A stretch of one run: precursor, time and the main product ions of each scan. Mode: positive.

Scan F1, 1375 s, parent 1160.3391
peak_mz;Rel. Int.
1142.2185;6
1125.3457;41
1124.1427;5
1111.3008;100
1110.3446;62
1094.5300;5
1075.4639;6
1071.9609;8
963.0576;4
938.0357;4
912.5626;8
872.2643;5
821.4661;5
734.7919;4
633.2710;4
577.0848;7
503.1288;32
445.1091;5
429.0785;82
371.2178;8
359.1737;8
355.1021;44
340.9271;16
324.9708;4
299.0961;8
284.9475;6
281.0536;17
251.0740;4

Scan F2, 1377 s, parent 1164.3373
peak_mz;Rel. Int.
1159.7225;17
1129.3248;59
1128.3004;25
1119.8131;21
1115.5486;100
1114.5874;49
1113.3368;66
875.9569;30
654.1216;12
578.4448;31
574.3415;16
507.0580;33
505.1605;61
503.2124;9
447.3231;28
432.0984;17
431.2722;30
356.9240;29
356.1133;30
355.0284;65
342.1725;21
323.0988;5
280.9990;13
268.2900;14
252.9231;17
251.9367;6

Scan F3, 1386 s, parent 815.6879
peak_mz;Rel. Int.
806.6793;4
797.6715;27
796.5540;6
604.7388;3
186.0342;7
185.0456;23
184.0380;100

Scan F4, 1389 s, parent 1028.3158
peak_mz;Rel. Int.
312.0986;2
311.0979;6
281.0508;2
239.0759;16
238.0799;25
237.0792;100
223.0637;6
207.0687;6
163.0604;5

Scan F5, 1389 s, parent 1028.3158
peak_mz;Rel. Int.
979.2128;100
978.2342;80
757.1924;4
756.2211;4
682.2034;2
238.0362;3
237.0644;12

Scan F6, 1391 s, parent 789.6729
peak_mz;Rel. Int.
789.6643;4
771.7455;22
186.0454;8
185.0323;27
184.0681;100

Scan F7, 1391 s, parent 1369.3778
peak_mz;Rel. Int.
1337.1578;7
1335.3503;100
1334.6674;82
1319.1471;8
1318.4989;9
1316.8079;8
875.2443;3
874.0409;4
835.9067;6
799.2003;5
577.2579;4
520.0295;7
504.9707;8
504.0994;6
503.1615;23
431.1995;23
430.1766;9
429.0901;33
371.9200;4
371.1386;5
360.2553;3
357.2917;7
356.1225;27
355.0751;44
342.9323;4
341.9564;6
340.9680;25
281.1051;4

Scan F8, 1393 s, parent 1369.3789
peak_mz;Rel. Int.
1335.0349;7
1334.1981;100
1332.9872;34
1332.3622;10
1329.8560;2
1318.4015;4
1316.2367;2
947.4635;3
872.9694;3
798.9380;3
725.3430;2
652.0096;3
578.3242;2
519.1854;3
504.0998;14
503.2777;20
445.1869;5
430.2129;19
429.0703;51
415.1282;8
371.3020;4
356.1124;14
355.1002;25
342.0833;6
341.1225;10
327.0014;2
325.0593;5
281.2300;9

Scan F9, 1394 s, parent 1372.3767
peak_mz;Rel. Int.
1338.8459;13
1337.2535;100
1336.1349;28
1320.8325;8
1251.0118;9
1118.1702;5
1099.2875;6
1088.5509;5
579.1079;5
507.2943;7
504.0504;7
503.1612;9
448.0343;11
445.1281;4
432.0602;14
431.1320;18
430.1854;26
429.0063;14
361.0051;5
359.0714;7
357.0991;11
356.1246;13
355.0682;5
342.0739;8
341.0274;9
326.0343;5
324.8502;5
282.1166;4

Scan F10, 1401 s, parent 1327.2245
peak_mz;Rel. Int.
1294.1505;7
1293.1511;65
1277.1559;94
1276.4344;16
1269.0140;4
1267.8950;8
1263.6411;5
1244.1543;4
1222.4474;9
1221.2065;45
1220.5739;18
1219.4960;13
1205.0830;100
1203.1339;39
1202.1372;6
1189.0304;73
1187.3743;6
1130.9695;12
1125.5121;4
1116.2152;5
1115.0887;29
1114.0428;5
1101.0662;31
1099.9799;9
1027.2526;11
877.0273;6
836.7961;4
788.6847;6

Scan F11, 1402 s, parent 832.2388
peak_mz;Rel. Int.
489.0568;2
475.0027;2
460.9518;2
429.0883;6
418.9951;2
415.0363;25
400.9843;13
359.0281;15
355.0697;100
344.9764;5
341.0173;31
326.9655;8
299.0615;24
295.1031;2
285.0092;15
281.0509;54
266.9987;15
239.0948;10
225.0428;13
221.0841;51
207.0322;9
149.0447;26
147.0655;15

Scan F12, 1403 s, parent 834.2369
peak_mz;Rel. Int.
417.0347;21
416.0366;13
415.0364;17
402.9824;12
400.9831;11
359.0281;12
357.0671;67
356.0701;50
355.0697;100
343.0155;19
342.0178;15
341.0173;32
301.0588;11
300.0620;10
299.0617;27
285.0091;22
283.0481;27
282.0513;28
281.0509;69
266.9987;21
239.0947;16
225.0428;19
223.0805;16
222.0844;18
221.0841;79
207.0323;15
149.0446;44
147.0655;25

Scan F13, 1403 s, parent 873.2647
peak_mz;Rel. Int.
860.4593;5
855.6632;15
854.6686;9
844.7617;6
842.6948;8
839.7494;5
838.6144;9
835.9578;6
830.6553;6
823.6904;9
815.7345;17
814.5511;26
813.6945;97
812.6862;100
786.6407;19
748.9946;5
690.5752;10
689.3779;5
633.4642;6
628.7495;8
620.5358;5
597.5240;5
575.6208;4
572.2369;4
528.3496;9
505.3224;13
436.2770;8
309.0529;4

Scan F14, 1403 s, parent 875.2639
peak_mz;Rel. Int.
853.8105;5
852.8439;13
845.1886;25
835.7085;14
823.6868;12
816.7614;50
815.8618;100
809.8411;5
795.8588;12
784.8590;8
780.3207;9
771.3449;15
757.6780;14
743.7115;4
692.5861;23
691.7117;21
654.8248;6
619.5237;4
614.5989;9
601.6349;9
587.5251;8
580.2120;5
556.5800;8
551.9468;7
550.5073;14
505.7268;11
503.5463;5
184.0208;72

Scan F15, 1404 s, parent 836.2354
peak_mz;Rel. Int.
776.5911;31
652.5997;100
417.0351;20
402.9795;12
359.0635;23
358.0673;33
357.0670;91
356.0705;48
355.0700;48
343.0148;25
341.0176;15
301.0584;19
300.0626;12
299.0606;16
287.0054;15
285.0084;14
283.0483;47
282.0516;25
281.0506;49
268.9962;14
266.9987;14
225.0431;20
223.0807;36
222.0841;21
221.0838;58
151.0421;12
149.0448;40
147.0654;21

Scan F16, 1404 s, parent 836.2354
peak_mz;Rel. Int.
819.2492;9
777.6229;18
776.6466;55
581.1121;6
579.0894;4
507.2033;12
506.1364;10
505.1064;16
504.1660;5
433.1101;5
432.0677;7
431.1512;13
430.1280;6
429.0519;4
359.0584;29
358.0679;37
357.0719;100
356.0725;55
355.0955;57
343.0490;6
285.0461;6
284.0764;5
283.0773;19
282.0530;13
281.0397;14
268.9870;8
268.0055;5
267.1100;7

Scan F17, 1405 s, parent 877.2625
peak_mz;Rel. Int.
860.0630;21
850.6225;42
847.4330;100
841.7863;36
840.7908;18
838.6238;36
831.6396;29
827.6698;20
818.4785;18
817.5841;100
812.8145;20
789.0590;37
778.6015;16
723.6414;16
708.5053;15
694.5764;50
693.7661;15
649.4356;17
605.5295;18
603.9436;27
588.5493;20
577.6393;20
529.5485;16
440.8896;16
401.0130;23
308.2346;29
197.9873;24
184.0891;92

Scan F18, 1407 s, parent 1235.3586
peak_mz;Rel. Int.
1218.7922;6
1201.4597;32
1200.7671;9
1187.3356;100
1186.3690;44
1185.3083;32
1171.3781;8
1143.3939;8
1104.0665;13
1074.0295;11
978.2449;6
965.3573;9
875.1998;5
511.5350;9
505.2311;22
504.2178;15
503.0876;12
445.1581;10
431.0214;23
430.1465;21
429.1739;49
356.2112;7
355.0766;36
342.3930;6
341.0867;10
309.3403;9
282.0163;7
281.0743;22

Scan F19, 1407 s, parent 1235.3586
peak_mz;Rel. Int.
1219.3186;4
1200.3416;31
1186.4832;100
1185.7672;70
1184.4266;18
1183.6952;11
1169.8463;5
1147.2296;8
1059.2386;6
948.6190;7
946.9559;5
789.6097;4
576.4926;4
504.2371;51
503.1903;32
490.3571;7
445.2191;22
430.3222;42
429.1556;55
416.0890;6
372.1253;11
363.2964;4
356.1336;17
355.1357;50
341.2494;3
326.2031;7
325.1051;12
281.1109;10

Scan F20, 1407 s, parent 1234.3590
peak_mz;Rel. Int.
1199.1801;21
1186.0586;10
1185.3289;100
1184.6161;54
1182.8907;14
1164.8960;7
1151.6517;4
1144.1541;13
1091.6844;9
1027.9768;11
889.4628;5
840.5040;8
828.1879;11
815.2737;7
813.6298;6
593.2081;5
577.0345;11
519.2310;10
503.6945;5
503.0598;23
429.0024;65
369.1347;6
355.0942;52
345.0355;5
341.0482;9
324.9823;15
299.0289;7
280.9987;23

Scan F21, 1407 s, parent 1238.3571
peak_mz;Rel. Int.
1205.3119;8
1203.3507;18
1202.2115;3
1189.8212;4
1189.1139;100
1187.7732;16
1185.0326;3
981.4911;3
779.5950;4
693.0032;3
606.5427;3
505.2313;10
504.1725;7
448.0842;6
431.2072;18
430.1290;14
429.2574;9
416.2664;11
415.1488;3
373.2956;3
358.0143;4
357.1677;14
356.4342;9
355.2473;9
341.2039;4
283.1261;5
282.0965;8
281.0710;6

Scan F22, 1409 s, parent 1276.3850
peak_mz;Rel. Int.
1257.8815;12
1240.9973;33
1239.0254;40
1226.9330;11
1225.6008;6
1217.8809;14
1215.7766;9
1188.0867;100
1187.4583;14
1186.4886;5
1114.3035;20
1100.0341;31
1093.8696;9
936.9139;6
926.9543;13
877.7804;23
876.7297;25
849.9582;8
829.5132;13
554.5021;9
540.4400;22

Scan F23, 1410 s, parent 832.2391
peak_mz;Rel. Int.
489.0546;2
429.0883;6
418.9956;2
415.0365;23
400.9846;13
359.0284;14
355.0699;100
344.9765;6
341.0175;31
326.9656;8
299.0616;22
295.1029;2
285.0095;16
281.0510;54
266.9990;16
239.0948;9
225.0429;13
221.0843;50
207.0322;9
184.0733;10
149.0448;25
147.0655;15

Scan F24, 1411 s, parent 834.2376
peak_mz;Rel. Int.
417.0337;13
416.0365;9
415.0368;12
361.0248;9
359.0279;8
357.0675;47
356.0701;34
355.0698;66
343.0152;14
342.0201;10
341.0173;23
301.0577;9
300.0610;7
299.0615;17
285.0096;10
283.0477;18
282.0520;18
281.0509;53
266.9985;13
239.0951;9
225.0429;12
223.0798;9
222.0846;12
221.0841;50
207.0316;7
184.0732;100
149.0447;30
147.0654;16

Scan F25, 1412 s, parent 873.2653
peak_mz;Rel. Int.
864.6448;22
863.8957;21
856.7815;20
855.8326;35
855.0093;63
854.1603;18
844.4985;26
843.5632;44
841.5479;75
827.7755;13
825.8217;15
824.7267;28
814.7103;70
813.7706;100
812.7511;26
811.8717;12
796.8828;66
796.2667;22
789.6930;17
766.6833;12
710.7318;24
689.7974;20
674.6115;11
634.8907;13
620.6196;12
577.4188;13
506.0604;22
309.3180;28

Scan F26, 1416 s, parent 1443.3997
peak_mz;Rel. Int.
1425.4427;4
1411.7927;4
1409.1295;100
1407.7380;22
1406.6943;12
1394.9725;5
1392.9906;9
1356.4243;7
1353.9574;4
1321.0511;7
1148.1033;4
1038.6654;5
1037.4149;5
964.7738;4
948.2329;5
891.3033;10
823.8412;8
505.1815;7
504.0584;4
503.2453;20
431.2452;6
430.2517;11
429.0356;37
357.1451;9
356.1333;7
355.1263;23
341.9216;4
341.0788;16

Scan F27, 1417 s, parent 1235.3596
peak_mz;Rel. Int.
1227.1633;44
1218.0298;12
1212.8601;14
1201.1973;7
1186.8982;15
1183.1532;9
1176.2596;7
1161.9531;9
1147.9580;26
1143.1097;13
1142.0310;12
1127.0865;11
1039.1062;8
927.7511;24
926.8317;67
921.7925;9
913.6602;8
836.2243;61
835.3389;100
834.4675;76
821.8023;61
820.9078;76
814.7962;8
806.2527;43
805.0117;24
803.7100;14
802.8521;22
801.6583;49

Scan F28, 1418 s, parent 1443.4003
peak_mz;Rel. Int.
1408.2161;100
1407.3163;54
1406.3041;15
1405.4569;2
1392.0615;3
1375.1866;4
1354.9061;8
1259.3333;3
1186.3542;4
1095.1993;2
1037.7926;7
825.8826;3
800.1818;3
577.1276;7
504.1856;5
503.0689;18
446.1516;6
445.1024;12
429.9561;18
429.0229;49
416.0543;3
415.1092;4
371.2800;4
356.0479;8
354.9726;43
341.9594;13
341.0610;20
325.1327;8

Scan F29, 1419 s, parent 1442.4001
peak_mz;Rel. Int.
1410.2789;4
1407.3828;100
1406.6097;75
1405.4624;25
1398.5085;5
1391.4271;11
1390.6763;7
1381.8870;4
1380.9041;3
1354.0861;6
1353.3228;4
1185.3845;9
1177.2156;3
1169.4705;3
1037.2334;3
947.4750;4
725.1102;7
651.2584;4
577.1794;7
503.2012;43
501.8901;3
445.1956;14
429.0929;75
371.1908;16
358.9802;3
355.1113;78
341.0706;24
325.0051;17

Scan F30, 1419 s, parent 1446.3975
peak_mz;Rel. Int.
1411.4155;100
1410.7483;80
1409.6329;13
1391.0016;8
1357.9489;21
1085.1976;8
1040.2743;8
944.6222;10
930.2614;9
655.0068;10
578.7051;12
505.1100;33
504.2342;20
503.1610;35
447.2879;12
432.0526;20
431.1093;45
430.0464;25
429.0312;50
373.2389;11
371.1430;11
358.9316;17
356.0462;16
355.0488;29
342.1140;15
340.9957;22
328.9315;8
326.1328;12

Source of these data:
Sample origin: Homo sapiens
Sample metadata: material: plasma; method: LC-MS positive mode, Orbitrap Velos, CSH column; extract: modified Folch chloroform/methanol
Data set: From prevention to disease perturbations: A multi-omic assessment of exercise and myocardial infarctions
